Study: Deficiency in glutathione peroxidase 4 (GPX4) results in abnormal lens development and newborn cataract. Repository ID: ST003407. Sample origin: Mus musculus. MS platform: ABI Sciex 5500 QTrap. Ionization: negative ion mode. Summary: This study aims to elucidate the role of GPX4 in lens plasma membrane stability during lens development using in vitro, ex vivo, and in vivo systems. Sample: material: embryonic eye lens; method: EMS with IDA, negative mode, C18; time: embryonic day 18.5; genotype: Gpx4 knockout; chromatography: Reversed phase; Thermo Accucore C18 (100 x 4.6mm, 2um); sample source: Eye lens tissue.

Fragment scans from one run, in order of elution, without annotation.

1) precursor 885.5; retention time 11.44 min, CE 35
mass/charge I
222.5 300
240.3 89
282.7 999
302.2 122
302.9 200
314.4 455
418.9 67
581.0 122

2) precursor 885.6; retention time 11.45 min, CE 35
mass/charge I
222.6 131
240.5 74
258.6 49
282.6 999
302.6 279
304.0 172
314.3 98
580.9 74
885.6 74

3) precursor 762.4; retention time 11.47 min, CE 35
mass/charge I
168.3 85
254.7 707
282.3 85
282.8 94
326.6 999
426.5 71
451.7 490
682.2 71
702.0 85
762.2 349

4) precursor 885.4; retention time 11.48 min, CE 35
mass/charge I
152.2 181
222.1 42
258.8 298
282.6 999
302.5 308
303.0 85
418.4 96
581.0 170
598.8 170

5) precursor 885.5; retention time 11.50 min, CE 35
mass/charge I
152.3 97
240.3 42
282.7 999
300.8 42
302.3 166
302.8 194
314.4 375
436.6 139
581.0 83
885.7 83

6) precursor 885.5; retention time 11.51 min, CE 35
mass/charge I
152.4 131
222.1 62
240.3 50
282.5 331
302.7 999
341.1 87
499.5 50
580.9 50

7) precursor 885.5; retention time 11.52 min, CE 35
mass/charge I
282.7 73
302.7 490
314.5 94
418.7 999
438.6 69
580.9 325
598.8 140
600.8 84
885.3 954

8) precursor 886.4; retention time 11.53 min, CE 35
mass/charge I
282.6 963
283.6 999
302.7 518
303.7 963
314.7 286
526.5 107
581.9 160
624.4 71

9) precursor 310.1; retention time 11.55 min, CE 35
mass/charge I
151.6 272
152.5 272
162.2 182
209.4 454
233.3 908
241.6 363
247.5 727
269.4 999

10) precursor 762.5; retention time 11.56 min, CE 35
mass/charge I
254.6 999
282.6 246
308.5 167
326.6 639
433.7 43
451.6 754
762.2 154

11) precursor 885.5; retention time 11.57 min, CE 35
mass/charge I
282.7 84
302.7 424
314.5 89
418.6 728
580.8 281
598.8 148
885.3 999

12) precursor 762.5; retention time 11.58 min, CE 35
mass/charge I
254.6 432
282.6 149
326.7 999
451.8 978
563.1 42
762.2 262
